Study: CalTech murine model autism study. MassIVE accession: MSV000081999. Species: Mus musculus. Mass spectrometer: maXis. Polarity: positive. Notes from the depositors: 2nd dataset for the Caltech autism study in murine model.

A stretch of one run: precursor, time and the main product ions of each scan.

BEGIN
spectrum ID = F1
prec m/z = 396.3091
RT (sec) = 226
85.0277 = 14 / 111.0448 = 8 / 128.9654 = 6 / 129.0737 = 12 /
130.0866 = 10 / 180.0447 = 7 / 194.8610 = 9 / 197.1277 = 7 /
205.9944 = 10 / 223.1835 = 6 / 230.8663 = 11 / 269.1744 = 9 /
279.9883 = 6 / 310.9323 = 8 / 326.8786 = 6 / 331.8846 = 6 /
333.8418 = 14 / 343.0752 = 7 / 345.1648 = 10 / 349.4059 = 9 /
379.3239 = 14 / 396.3090 = 100
END

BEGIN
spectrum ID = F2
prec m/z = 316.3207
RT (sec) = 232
102.0348 = 7 / 102.9557 = 4 / 106.0844 = 10 / 129.0684 = 6 /
149.0211 = 3 / 158.0718 = 4 / 187.1392 = 5 / 198.1607 = 6 /
202.8966 = 6 / 223.1452 = 7 / 230.1170 = 6 / 256.1166 = 6 /
273.1501 = 3 / 276.1453 = 8 / 281.2444 = 6 / 290.1218 = 5 /
290.9123 = 5 / 293.9721 = 7 / 296.2947 = 5 / 298.3109 = 7 /
308.8634 = 6 / 316.3242 = 100
END

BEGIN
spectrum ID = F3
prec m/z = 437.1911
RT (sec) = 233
137.0614 = 16 / 205.0776 = 21 / 206.8561 = 10 / 254.8905 = 8 /
257.9682 = 6 / 264.0377 = 13 / 273.1691 = 7 / 316.9097 = 7 /
323.2180 = 12 / 346.8672 = 9 / 360.9807 = 7 / 361.2592 = 9 /
365.0383 = 9 / 366.0114 = 8 / 368.9409 = 11 / 371.8582 = 10 /
373.9964 = 9 / 376.8404 = 9 / 389.0368 = 7 / 397.1518 = 10 /
435.2736 = 9 / 437.1860 = 100
END

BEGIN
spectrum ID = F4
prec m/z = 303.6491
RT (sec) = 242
88.0376 = 57 / 104.0998 = 41 / 124.9985 = 47 / 135.1184 = 43 /
136.9280 = 66 / 143.9699 = 27 / 149.0253 = 41 / 154.9398 = 56 /
157.1041 = 42 / 166.0655 = 34 / 172.0467 = 45 / 184.0734 = 56 /
202.0531 = 37 / 224.0700 = 31 / 228.9717 = 38 / 230.9930 = 59 /
240.1008 = 59 / 247.9740 = 36 / 257.2124 = 56 / 262.0926 = 38 /
270.2326 = 27 / 284.2937 = 100
END

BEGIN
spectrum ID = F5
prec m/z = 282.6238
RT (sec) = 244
79.0573 = 30 / 128.0206 = 27 / 136.9304 = 100 / 137.0769 = 22 /
152.0593 = 47 / 154.9403 = 64 / 158.9362 = 32 / 167.0346 = 22 /
172.9474 = 45 / 179.0976 = 22 / 182.8795 = 21 / 189.0562 = 24 /
190.9613 = 35 / 192.9602 = 55 / 198.9651 = 40 / 210.9630 = 56 /
215.0658 = 24 / 218.0099 = 24 / 224.8112 = 29 / 228.9742 = 32 /
269.0443 = 29 / 274.1086 = 23
END

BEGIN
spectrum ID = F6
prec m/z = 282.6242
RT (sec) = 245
93.0677 = 17 / 136.9307 = 72 / 139.0090 = 33 / 148.0809 = 16 /
154.9424 = 100 / 159.0000 = 17 / 172.9541 = 20 / 184.0388 = 17 /
185.1611 = 17 / 186.0785 = 14 / 190.9584 = 16 / 192.9550 = 17 /
196.9689 = 17 / 211.0750 = 17 / 213.1004 = 16 / 214.9929 = 17 /
228.9784 = 29 / 230.9817 = 14 / 245.0827 = 16 / 246.9940 = 27 /
250.9536 = 17 / 272.1331 = 21
END

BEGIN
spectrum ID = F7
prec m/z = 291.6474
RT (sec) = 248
86.1161 = 27 / 95.0872 = 27 / 104.1084 = 100 / 105.0446 = 33 /
105.1085 = 27 / 112.9905 = 42 / 128.0645 = 34 / 129.0685 = 48 /
158.0374 = 37 / 162.9505 = 49 / 163.0109 = 29 / 168.0516 = 38 /
184.0609 = 28 / 185.0663 = 28 / 187.0097 = 38 / 190.9584 = 39 /
192.9606 = 40 / 198.9752 = 28 / 244.0230 = 31 / 253.1034 = 42 /
255.1286 = 34 / 283.1581 = 42
END

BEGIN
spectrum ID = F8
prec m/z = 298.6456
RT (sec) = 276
105.0703 = 49 / 109.0963 = 64 / 112.9860 = 56 / 122.1067 = 58 /
123.0811 = 71 / 139.0362 = 67 / 154.9430 = 56 / 159.0674 = 60 /
171.1170 = 56 / 178.9883 = 62 / 184.0822 = 80 / 185.0746 = 73 /
198.9689 = 56 / 199.9761 = 67 / 254.9911 = 56 / 258.9107 = 71 /
268.1135 = 49 / 281.1528 = 76 / 281.2503 = 73 / 284.1317 = 69 /
286.0061 = 60 / 296.0674 = 100
END

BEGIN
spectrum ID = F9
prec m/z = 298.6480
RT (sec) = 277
81.0671 = 27 / 104.1066 = 36 / 118.9199 = 17 / 136.9347 = 19 /
137.0552 = 20 / 150.1348 = 24 / 154.9430 = 20 / 166.0752 = 24 /
184.0711 = 93 / 198.9650 = 20 / 199.8772 = 22 / 209.9139 = 24 /
228.9756 = 19 / 232.0778 = 24 / 245.2220 = 17 / 249.1116 = 23 /
258.0392 = 22 / 263.2339 = 20 / 273.0050 = 19 / 290.1639 = 100 /
290.9803 = 27 / 291.6976 = 21
END

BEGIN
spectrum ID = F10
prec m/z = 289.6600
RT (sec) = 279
86.0995 = 23 / 104.1089 = 37 / 107.0838 = 49 / 118.9210 = 24 /
125.0029 = 51 / 135.1161 = 47 / 170.9137 = 33 / 181.0398 = 21 /
184.0709 = 63 / 185.0780 = 29 / 201.9333 = 25 / 203.0462 = 23 /
208.9252 = 30 / 214.9420 = 52 / 240.1002 = 100 / 255.9994 = 77 /
257.0018 = 28 / 258.0142 = 33 / 269.0059 = 22 / 270.9689 = 24 /
284.0239 = 30 / 285.0067 = 22
END

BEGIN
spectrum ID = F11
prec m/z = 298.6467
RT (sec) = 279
81.0711 = 27 / 104.1105 = 63 / 105.9851 = 27 / 143.0305 = 29 /
156.9998 = 32 / 165.1373 = 55 / 175.1481 = 32 / 184.0723 = 100 /
189.0391 = 29 / 195.1207 = 24 / 225.0407 = 23 / 228.9840 = 52 /
233.9035 = 23 / 269.9248 = 21 / 274.9348 = 38 / 280.8430 = 26 /
281.1519 = 37 / 282.2905 = 55 / 290.0780 = 29 / 290.1615 = 100 /
290.3130 = 30 / 296.0139 = 27
END

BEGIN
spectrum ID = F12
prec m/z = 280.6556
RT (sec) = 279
79.0553 = 14 / 83.0856 = 13 / 104.1103 = 20 / 105.1111 = 15 /
112.9894 = 23 / 131.0026 = 14 / 136.9271 = 21 / 154.9420 = 13 /
159.8485 = 13 / 162.9463 = 23 / 162.9699 = 22 / 163.0153 = 27 /
172.9478 = 19 / 184.0744 = 100 / 198.9668 = 23 / 228.9793 = 30 /
239.9277 = 21 / 247.0997 = 14 / 253.1364 = 15 / 255.9536 = 15 /
273.0055 = 15 / 279.1110 = 15
END

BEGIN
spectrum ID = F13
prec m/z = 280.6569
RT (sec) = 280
83.0835 = 48 / 88.0407 = 52 / 106.0473 = 47 / 116.9831 = 63 /
118.9236 = 60 / 131.9738 = 52 / 136.9335 = 52 / 148.0410 = 57 /
163.1497 = 52 / 172.9497 = 58 / 184.0720 = 100 / 185.0747 = 50 /
192.9628 = 92 / 210.9679 = 72 / 216.9263 = 63 / 220.1350 = 50 /
226.0506 = 60 / 228.9828 = 77 / 236.9285 = 45 / 245.2297 = 57 /
251.1158 = 67 / 279.1529 = 50
END

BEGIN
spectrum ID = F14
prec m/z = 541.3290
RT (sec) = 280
86.0958 = 10 / 104.1083 = 44 / 146.9847 = 7 / 180.9581 = 6 /
184.0745 = 13 / 228.9119 = 4 / 229.0429 = 5 / 240.1029 = 4 /
339.2913 = 7 / 341.9771 = 4 / 385.2749 = 6 / 476.2503 = 6 /
485.2650 = 100 / 486.2673 = 22 / 493.3037 = 5 / 504.3449 = 9 /
513.1064 = 6 / 517.2007 = 4 / 522.3533 = 11 / 522.4850 = 7 /
523.3643 = 8 / 541.3287 = 36
END

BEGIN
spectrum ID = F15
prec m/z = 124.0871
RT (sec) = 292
123.0549 = 100 / 123.0849 = 11 / 123.9518 = 6 / 124.0373 = 15 /
124.0596 = 12 / 124.0873 = 30 / 124.1271 = 11
END

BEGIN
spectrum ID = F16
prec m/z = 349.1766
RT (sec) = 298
95.0210 = 19 / 136.0615 = 11 / 140.8981 = 11 / 150.0514 = 11 /
173.1355 = 11 / 202.0000 = 12 / 212.0462 = 14 / 223.0750 = 15 /
235.9121 = 12 / 242.9570 = 14 / 268.8697 = 12 / 274.8329 = 15 /
274.8936 = 13 / 275.0130 = 18 / 281.0804 = 13 / 290.8418 = 14 /
294.9568 = 14 / 295.9295 = 17 / 329.0794 = 13 / 331.6908 = 13 /
347.2798 = 11 / 349.1731 = 100
END

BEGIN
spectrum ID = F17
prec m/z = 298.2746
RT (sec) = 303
89.0618 = 10 / 95.0841 = 8 / 99.0762 = 6 / 226.8824 = 6 /
229.9549 = 9 / 234.9358 = 10 / 256.9377 = 12 / 274.8819 = 13 /
276.9395 = 9 / 280.2669 = 21 / 281.2660 = 6 / 282.2418 = 7 /
296.2913 = 10 / 298.2762 = 100
END

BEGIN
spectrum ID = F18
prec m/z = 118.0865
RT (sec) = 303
103.9579 = 8 / 118.0867 = 100
END

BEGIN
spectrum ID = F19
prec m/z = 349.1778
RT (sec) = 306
120.0812 = 5 / 123.0531 = 5 / 136.0597 = 8 / 150.0505 = 5 /
195.1314 = 17 / 205.0128 = 7 / 222.1147 = 9 / 230.9974 = 6 /
238.0674 = 7 / 251.9484 = 8 / 282.9140 = 5 / 310.9620 = 4 /
315.0328 = 5 / 320.9852 = 5 / 328.1404 = 5 / 331.8455 = 8 /
339.9731 = 7 / 346.4034 = 4 / 347.1387 = 8 / 349.1744 = 100
END

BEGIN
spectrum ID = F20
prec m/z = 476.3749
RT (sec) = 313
81.0717 = 5 / 118.0717 = 3 / 133.1051 = 5 / 135.1119 = 4 /
151.1502 = 3 / 155.1049 = 4 / 200.0902 = 4 / 207.0730 = 3 /
228.1808 = 4 / 233.9348 = 4 / 235.0325 = 3 / 259.9631 = 4 /
267.1547 = 3 / 290.9678 = 3 / 297.1746 = 3 / 316.9014 = 4 /
336.8672 = 3 / 350.8860 = 5 / 415.7896 = 4 / 470.7498 = 3 /
473.1759 = 3 / 476.3752 = 100
END

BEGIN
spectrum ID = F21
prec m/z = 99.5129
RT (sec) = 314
87.0018 = 41 / 96.0145 = 18 / 97.0105 = 100 / 97.0295 = 25 /
98.0071 = 23
END

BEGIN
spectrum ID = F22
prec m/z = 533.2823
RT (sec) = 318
109.0954 = 8 / 121.1036 = 5 / 176.9950 = 10 / 195.0045 = 26 /
264.0567 = 6 / 309.2513 = 8 / 313.1961 = 5 / 323.0733 = 7 /
339.2906 = 15 / 340.2954 = 7 / 356.1532 = 6 / 358.8052 = 5 /
390.8930 = 5 / 392.7045 = 5 / 413.1548 = 6 / 417.9947 = 7 /
429.7483 = 6 / 449.2430 = 6 / 467.0278 = 5 / 484.7288 = 9 /
491.1765 = 5 / 533.2835 = 100
END

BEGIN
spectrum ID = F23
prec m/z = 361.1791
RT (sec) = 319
119.0927 = 14 / 162.9111 = 12 / 163.0734 = 10 / 184.0718 = 26 /
184.8850 = 8 / 213.8888 = 14 / 218.8395 = 8 / 232.8688 = 10 /
235.0877 = 11 / 256.8809 = 11 / 290.0320 = 10 / 300.0371 = 11 /
306.9039 = 10 / 333.7794 = 13 / 341.6869 = 15 / 342.2383 = 9 /
361.1771 = 100
END

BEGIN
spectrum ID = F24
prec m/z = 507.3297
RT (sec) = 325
97.0702 = 7 / 108.0474 = 5 / 109.0998 = 7 / 119.0879 = 6 /
200.1071 = 6 / 243.0183 = 6 / 259.1306 = 6 / 308.0371 = 8 /
331.3733 = 8 / 339.2966 = 44 / 341.0541 = 9 / 358.9220 = 6 /
371.1653 = 8 / 416.9415 = 6 / 439.1588 = 6 / 439.9785 = 6 /
445.8580 = 6 / 446.1378 = 6 / 454.7932 = 6 / 463.9684 = 7 /
487.3536 = 6 / 507.3268 = 100
END

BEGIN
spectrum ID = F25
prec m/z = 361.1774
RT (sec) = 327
142.9401 = 9 / 146.1073 = 4 / 162.9028 = 9 / 164.0756 = 7 /
201.1623 = 12 / 260.1347 = 7 / 265.2533 = 5 / 295.1993 = 6 /
296.2352 = 12 / 297.1171 = 7 / 310.9277 = 9 / 321.1654 = 5 /
329.6539 = 11 / 342.2461 = 6 / 343.2380 = 6 / 354.1740 = 10 /
359.3797 = 4 / 361.1751 = 100
END

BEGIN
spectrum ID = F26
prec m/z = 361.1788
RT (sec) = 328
80.9484 = 17 / 97.0282 = 9 / 147.1153 = 10 / 151.0457 = 14 /
177.1323 = 9 / 186.8376 = 16 / 195.1178 = 14 / 202.0422 = 13 /
283.2738 = 14 / 294.9930 = 13 / 303.1451 = 11 / 309.2954 = 8 /
314.2524 = 8 / 319.2033 = 12 / 319.2251 = 10 / 335.1605 = 10 /
355.8497 = 8 / 361.1735 = 100
END

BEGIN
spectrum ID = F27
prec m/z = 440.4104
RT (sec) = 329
169.1023 = 8 / 175.0783 = 9 / 196.9749 = 9 / 233.1929 = 9 /
277.8029 = 9 / 283.1848 = 10 / 283.2661 = 23 / 284.2651 = 13 /
310.0446 = 8 / 325.8851 = 8 / 340.2878 = 9 / 340.3180 = 60 /
341.3213 = 12 / 356.9716 = 12 / 366.3378 = 11 / 385.4066 = 9 /
388.9902 = 11 / 402.3470 = 10 / 421.1603 = 8 / 423.3645 = 9 /
424.8673 = 9 / 440.4072 = 100
END

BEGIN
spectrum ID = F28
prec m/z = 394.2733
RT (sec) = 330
97.0284 = 9 / 106.0478 = 6 / 177.8437 = 5 / 184.9326 = 12 /
226.9324 = 7 / 247.8383 = 10 / 253.0804 = 6 / 285.1522 = 17 /
285.9035 = 10 / 318.1674 = 12 / 327.1830 = 6 / 331.1755 = 10 /
338.9160 = 7 / 348.9118 = 6 / 368.9530 = 5 / 369.9242 = 9 /
387.9008 = 11 / 392.2263 = 12 / 394.2725 = 100
END

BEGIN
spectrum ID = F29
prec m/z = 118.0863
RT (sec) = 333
102.0922 = 13 / 118.0854 = 100
END

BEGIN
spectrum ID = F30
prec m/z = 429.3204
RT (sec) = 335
104.1075 = 5 / 113.0204 = 7 / 121.0983 = 3 / 130.1601 = 6 /
133.0627 = 4 / 180.9249 = 5 / 184.0779 = 9 / 193.8608 = 6 /
224.0325 = 4 / 224.9604 = 5 / 226.8717 = 3 / 227.1815 = 4 /
286.9949 = 6 / 333.8335 = 4 / 341.2994 = 4 / 367.0366 = 8 /
372.9622 = 4 / 397.1719 = 6 / 408.8221 = 5 / 413.2858 = 4 /
421.7648 = 8 / 429.3168 = 100
END

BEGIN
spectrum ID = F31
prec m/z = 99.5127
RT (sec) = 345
87.0028 = 90 / 97.0117 = 100
END

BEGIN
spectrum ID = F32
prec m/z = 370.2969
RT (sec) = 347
83.0867 = 9 / 84.0892 = 8 / 88.0386 = 8 / 106.0494 = 100 /
136.1202 = 8 / 139.1122 = 9 / 142.0249 = 9 / 151.1513 = 7 /
155.0796 = 6 / 155.1456 = 7 / 202.9180 = 7 / 215.9500 = 7 /
265.2199 = 7 / 270.2767 = 9 / 296.1853 = 8 / 309.1990 = 6 /
328.0930 = 9 / 342.7947 = 7 / 347.8171 = 9 / 362.8892 = 9 /
366.9279 = 9 / 368.3400 = 6
END

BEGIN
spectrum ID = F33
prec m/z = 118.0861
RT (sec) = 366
115.7890 = 11 / 118.0866 = 100
END

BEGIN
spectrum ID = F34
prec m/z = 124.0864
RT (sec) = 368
82.9232 = 18 / 124.0866 = 100
END

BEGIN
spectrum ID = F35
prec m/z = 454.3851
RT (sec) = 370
85.0265 = 14 / 98.1087 = 7 / 163.0067 = 8 / 173.1416 = 8 /
196.7816 = 11 / 222.8935 = 11 / 279.0145 = 11 / 279.0497 = 10 /
284.8114 = 11 / 304.8634 = 8 / 308.9227 = 8 / 311.1870 = 7 /
312.8339 = 10 / 324.8821 = 9 / 331.2237 = 8 / 343.1912 = 20 /
351.1895 = 14 / 361.2105 = 8 / 408.0404 = 10 / 410.1586 = 7 /
414.9900 = 9 / 454.3911 = 100
END

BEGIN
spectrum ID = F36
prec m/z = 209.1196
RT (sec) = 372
89.0609 = 8 / 91.0562 = 8 / 93.0714 = 7 / 105.0706 = 9 /
107.0889 = 17 / 119.0855 = 8 / 130.0935 = 7 / 131.0025 = 38 /
133.0958 = 10 / 143.0936 = 10 / 145.0025 = 12 / 149.0136 = 17 /
150.0684 = 7 / 162.1319 = 6 / 166.8298 = 5 / 167.0236 = 8 /
169.2010 = 8 / 172.1011 = 11 / 209.1217 = 100
END

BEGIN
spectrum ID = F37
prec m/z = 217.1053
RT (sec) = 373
95.0882 = 10 / 117.0708 = 20 / 130.9978 = 11 / 139.1490 = 9 /
141.0274 = 13 / 149.0836 = 14 / 152.0216 = 9 / 164.9832 = 11 /
171.9451 = 5 / 185.0482 = 12 / 191.0315 = 9 / 203.1779 = 11 /
206.9981 = 8 / 217.1051 = 100
END

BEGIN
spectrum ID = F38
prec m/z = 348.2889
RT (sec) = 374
127.0346 = 16 / 151.0983 = 11 / 152.0520 = 10 / 170.0550 = 12 /
189.9953 = 7 / 239.1746 = 7 / 240.8862 = 11 / 277.9329 = 13 /
285.1263 = 9 / 329.2100 = 7 / 330.8502 = 8 / 348.2885 = 100
END

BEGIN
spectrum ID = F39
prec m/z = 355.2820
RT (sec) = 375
97.1070 = 3 / 139.8933 = 6 / 141.8963 = 5 / 182.0324 = 9 /
195.1200 = 6 / 200.9171 = 5 / 203.1779 = 9 / 228.8682 = 5 /
230.1438 = 5 / 263.2375 = 7 / 270.9388 = 8 / 284.8261 = 7 /
297.8841 = 6 / 312.9574 = 4 / 313.2949 = 5 / 327.1775 = 5 /
330.1396 = 5 / 331.3013 = 5 / 337.8857 = 6 / 349.3120 = 8 /
353.1629 = 9 / 355.2814 = 100
END

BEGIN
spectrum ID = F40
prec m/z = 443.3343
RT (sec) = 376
80.9472 = 7 / 141.1293 = 7 / 183.0323 = 5 / 203.0521 = 5 /
204.9950 = 7 / 207.0609 = 9 / 226.1545 = 8 / 247.1619 = 7 /
249.2029 = 5 / 279.8660 = 4 / 308.8877 = 5 / 315.0032 = 5 /
315.2758 = 5 / 316.1859 = 5 / 405.3523 = 5 / 408.7713 = 5 /
418.8722 = 7 / 423.7626 = 5 / 434.7193 = 6 / 441.2076 = 5 /
441.4064 = 5 / 443.3362 = 100
END

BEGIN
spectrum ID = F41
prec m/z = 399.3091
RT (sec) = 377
92.0556 = 9 / 108.0447 = 10 / 135.0001 = 10 / 190.0297 = 10 /
198.9475 = 9 / 207.0129 = 11 / 215.0865 = 10 / 221.1439 = 8 /
237.9854 = 8 / 249.0530 = 10 / 268.0907 = 8 / 277.1113 = 9 /
302.3076 = 14 / 318.8712 = 12 / 323.0166 = 11 / 328.8300 = 10 /
341.1833 = 10 / 360.2978 = 8 / 361.1164 = 12 / 376.8773 = 13 /
397.0845 = 13 / 399.3040 = 100
END

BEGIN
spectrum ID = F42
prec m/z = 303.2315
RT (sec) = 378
93.0694 = 6 / 101.9034 = 6 / 109.0995 = 12 / 110.1016 = 4 /
121.1009 = 6 / 123.1184 = 8 / 131.0854 = 8 / 133.1003 = 9 /
142.9527 = 5 / 145.1006 = 8 / 147.1125 = 6 / 149.1309 = 4 /
157.1022 = 5 / 159.1182 = 5 / 161.1317 = 8 / 175.1487 = 11 /
207.1119 = 5 / 209.1516 = 5 / 221.1507 = 5 / 268.2206 = 5 /
295.1461 = 6 / 303.2300 = 100
END

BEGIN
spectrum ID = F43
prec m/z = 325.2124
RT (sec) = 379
85.1048 = 8 / 95.0860 = 7 / 101.0694 = 8 / 136.0629 = 11 /
163.1489 = 7 / 181.0712 = 9 / 192.9161 = 7 / 238.8669 = 8 /
263.0808 = 8 / 279.9001 = 5 / 303.0035 = 7 / 308.2965 = 9 /
317.1702 = 8 / 323.2599 = 8 / 325.2165 = 100
END

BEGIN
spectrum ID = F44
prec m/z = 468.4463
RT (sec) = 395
98.9874 = 11 / 99.1139 = 10 / 123.1226 = 11 / 145.9792 = 9 /
183.0438 = 9 / 186.9462 = 9 / 236.9908 = 11 / 252.0656 = 11 /
284.1051 = 9 / 304.8439 = 14 / 311.2993 = 38 / 313.0347 = 9 /
339.2294 = 12 / 340.3031 = 16 / 368.3557 = 100 / 369.3542 = 14 /
372.8026 = 9 / 391.3517 = 14 / 394.3727 = 17 / 412.3826 = 14 /
438.7932 = 10 / 448.2843 = 15
END

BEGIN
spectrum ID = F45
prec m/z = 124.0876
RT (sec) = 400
82.0655 = 17 / 124.0865 = 100
END

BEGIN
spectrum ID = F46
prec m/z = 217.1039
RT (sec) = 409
133.9292 = 10 / 134.9379 = 6 / 176.0561 = 10 / 192.9981 = 9 /
196.0497 = 11 / 213.8320 = 5 / 217.1062 = 100
END

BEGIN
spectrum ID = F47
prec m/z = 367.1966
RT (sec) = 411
91.0536 = 6 / 106.0713 = 7 / 119.0181 = 6 / 133.0988 = 6 /
159.0103 = 9 / 162.1376 = 6 / 167.0842 = 6 / 169.0665 = 8 /
177.0951 = 5 / 181.0320 = 6 / 184.1718 = 5 / 189.1637 = 6 /
215.2023 = 7 / 219.0746 = 5 / 235.1398 = 8 / 276.8270 = 6 /
277.1208 = 5 / 288.1783 = 6 / 332.2665 = 5 / 349.1906 = 5 /
349.2466 = 5 / 367.1926 = 100
END

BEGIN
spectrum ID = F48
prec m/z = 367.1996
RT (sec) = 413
91.0533 = 5 / 123.1183 = 5 / 126.9810 = 4 / 133.9861 = 4 /
135.1213 = 4 / 177.1706 = 5 / 186.2233 = 6 / 205.0356 = 5 /
226.0530 = 4 / 231.1424 = 4 / 239.0819 = 4 / 247.1632 = 4 /
258.0617 = 4 / 263.1122 = 4 / 286.0154 = 4 / 311.2430 = 4 /
329.1065 = 4 / 338.0388 = 4 / 363.7742 = 4 / 365.1352 = 5 /
365.1624 = 7 / 367.1943 = 100
END

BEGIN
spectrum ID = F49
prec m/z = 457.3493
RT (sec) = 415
119.0467 = 2 / 126.0672 = 2 / 152.9972 = 2 / 216.9148 = 2 /
226.1573 = 3 / 254.0983 = 2 / 261.1357 = 2 / 264.1754 = 2 /
270.1051 = 2 / 295.1947 = 2 / 297.8160 = 2 / 316.1302 = 3 /
342.0177 = 3 / 351.2079 = 2 / 367.1948 = 12 / 369.2028 = 2 /
386.2134 = 2 / 421.3891 = 3 / 422.2450 = 2 / 439.1058 = 2 /
455.2484 = 3 / 457.3503 = 100
END

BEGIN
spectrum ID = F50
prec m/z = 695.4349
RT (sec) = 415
156.9880 = 7 / 184.0748 = 20 / 208.0303 = 8 / 209.0483 = 6 /
230.9357 = 6 / 253.0675 = 7 / 265.2695 = 7 / 275.1175 = 7 /
289.1173 = 7 / 358.8195 = 9 / 367.1941 = 100 / 368.1540 = 8 /
368.1993 = 29 / 379.2827 = 7 / 382.1580 = 9 / 385.2038 = 13 /
407.8858 = 7 / 503.3931 = 7 / 551.4974 = 6 / 581.2587 = 6 /
624.0399 = 7 / 661.3947 = 6
END

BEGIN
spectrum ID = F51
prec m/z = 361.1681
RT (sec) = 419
152.9929 = 27 / 153.9943 = 59 / 155.9912 = 19 / 163.9830 = 21 /
166.9991 = 32 / 178.9870 = 19 / 181.0125 = 23 / 186.9942 = 27 /
189.0070 = 74 / 197.0465 = 20 / 199.0009 = 35 / 199.0267 = 35 /
203.0212 = 24 / 211.0252 = 52 / 225.0413 = 19 / 229.0323 = 34 /
263.0584 = 46 / 265.0734 = 20 / 279.0811 = 19 / 359.1674 = 46 /
359.2368 = 24 / 361.1681 = 100
END

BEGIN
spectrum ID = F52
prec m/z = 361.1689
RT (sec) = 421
133.0000 = 14 / 153.9961 = 15 / 155.0005 = 16 / 159.0121 = 17 /
164.9957 = 19 / 168.9964 = 19 / 169.0134 = 17 / 170.9948 = 14 /
174.9904 = 17 / 203.0042 = 13 / 209.0136 = 21 / 211.0224 = 22 /
223.0251 = 16 / 225.0229 = 16 / 229.0366 = 39 / 239.0367 = 17 /
241.0306 = 24 / 242.0547 = 14 / 265.0716 = 14 / 266.0849 = 14 /
359.1651 = 51 / 361.1701 = 100
END

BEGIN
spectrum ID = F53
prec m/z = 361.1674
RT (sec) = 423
130.9991 = 9 / 150.9794 = 8 / 174.9894 = 11 / 185.0086 = 13 /
188.0055 = 9 / 190.9875 = 8 / 197.0442 = 9 / 203.0149 = 17 /
211.0272 = 15 / 223.0253 = 15 / 225.0336 = 9 / 229.0360 = 27 /
236.0370 = 9 / 237.0393 = 9 / 239.0578 = 10 / 241.0349 = 11 /
251.0573 = 10 / 263.0552 = 13 / 265.0624 = 9 / 291.0925 = 12 /
359.1635 = 38 / 361.1693 = 100
END

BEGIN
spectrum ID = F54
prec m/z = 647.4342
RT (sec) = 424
343.1940 = 100 / 344.1973 = 19 / 361.2090 = 31 / 362.2006 = 14 /
647.4250 = 6
END

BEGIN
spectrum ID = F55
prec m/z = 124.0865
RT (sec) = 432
80.0518 = 14 / 124.0862 = 100
END

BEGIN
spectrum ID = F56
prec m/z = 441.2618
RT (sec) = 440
179.0135 = 8 / 209.9975 = 7 / 213.1622 = 7 / 241.9672 = 11 /
253.1047 = 6 / 271.1367 = 14 / 287.9087 = 8 / 288.8191 = 6 /
302.8300 = 5 / 313.0777 = 6 / 321.8118 = 8 / 361.8568 = 5 /
370.8535 = 7 / 388.1624 = 6 / 396.1963 = 7 / 404.8147 = 6 /
411.7723 = 8 / 412.1583 = 6 / 419.9965 = 7 / 422.0077 = 6 /
441.2614 = 100
END

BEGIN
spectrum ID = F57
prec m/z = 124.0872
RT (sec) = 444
115.9661 = 6 / 119.9607 = 8 / 124.0886 = 100
END

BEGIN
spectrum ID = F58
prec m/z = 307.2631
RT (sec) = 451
82.0745 = 14 / 96.0892 = 8 / 109.1045 = 19 / 116.9753 = 12 /
121.1030 = 12 / 130.0523 = 9 / 135.1174 = 10 / 137.1319 = 20 /
138.1381 = 9 / 162.0247 = 11 / 163.0435 = 12 / 175.1499 = 10 /
192.9963 = 9 / 195.1383 = 11 / 221.0883 = 8 / 244.9096 = 9 /
251.1988 = 19 / 259.2490 = 9 / 296.1739 = 14 / 304.8365 = 13 /
305.1604 = 23 / 307.2612 = 100
END

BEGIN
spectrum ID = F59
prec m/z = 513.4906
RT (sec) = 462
81.0716 = 4 / 83.0817 = 4 / 109.1059 = 5 / 123.1155 = 4 /
137.1295 = 8 / 141.1280 = 5 / 165.1277 = 6 / 201.1829 = 5 /
239.2380 = 100 / 240.2407 = 10 / 257.2496 = 52 / 258.2560 = 16 /
275.2612 = 12 / 277.2709 = 4 / 339.3133 = 5 / 386.7682 = 5 /
395.7535 = 5 / 427.2393 = 4 / 511.2614 = 4
END

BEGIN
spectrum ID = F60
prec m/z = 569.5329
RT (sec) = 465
133.0662 = 3 / 133.0860 = 3 / 142.0338 = 3 / 182.0890 = 3 /
208.0671 = 3 / 214.1371 = 3 / 265.0054 = 3 / 268.8895 = 3 /
301.2111 = 4 / 317.2523 = 4 / 330.9852 = 3 / 334.2300 = 3 /
355.1676 = 3 / 370.2644 = 2 / 385.1207 = 3 / 441.5175 = 2 /
504.2283 = 2 / 508.2942 = 3 / 548.4889 = 3 / 553.0128 = 3 /
563.6145 = 3 / 569.5305 = 100
END

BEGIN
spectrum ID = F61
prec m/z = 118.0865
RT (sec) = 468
94.9424 = 10 / 118.0857 = 100
END

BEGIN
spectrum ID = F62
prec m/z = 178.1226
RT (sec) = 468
85.0331 = 7 / 108.9051 = 4 / 119.0502 = 20 / 134.9832 = 6 /
178.1213 = 100
END

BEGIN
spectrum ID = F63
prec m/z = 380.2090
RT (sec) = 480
140.9811 = 16 / 153.0232 = 12 / 170.9948 = 14 / 174.9913 = 26 /
181.0492 = 12 / 185.0077 = 16 / 189.0101 = 22 / 195.0626 = 12 /
199.0243 = 15 / 203.0209 = 18 / 335.1476 = 11 / 337.1776 = 13 /
339.1802 = 47 / 340.1844 = 19 / 341.1714 = 11 / 355.1872 = 11 /
357.1571 = 15 / 357.1940 = 100 / 358.1925 = 20 / 359.1884 = 47 /
378.2432 = 38 / 380.2103 = 18
END
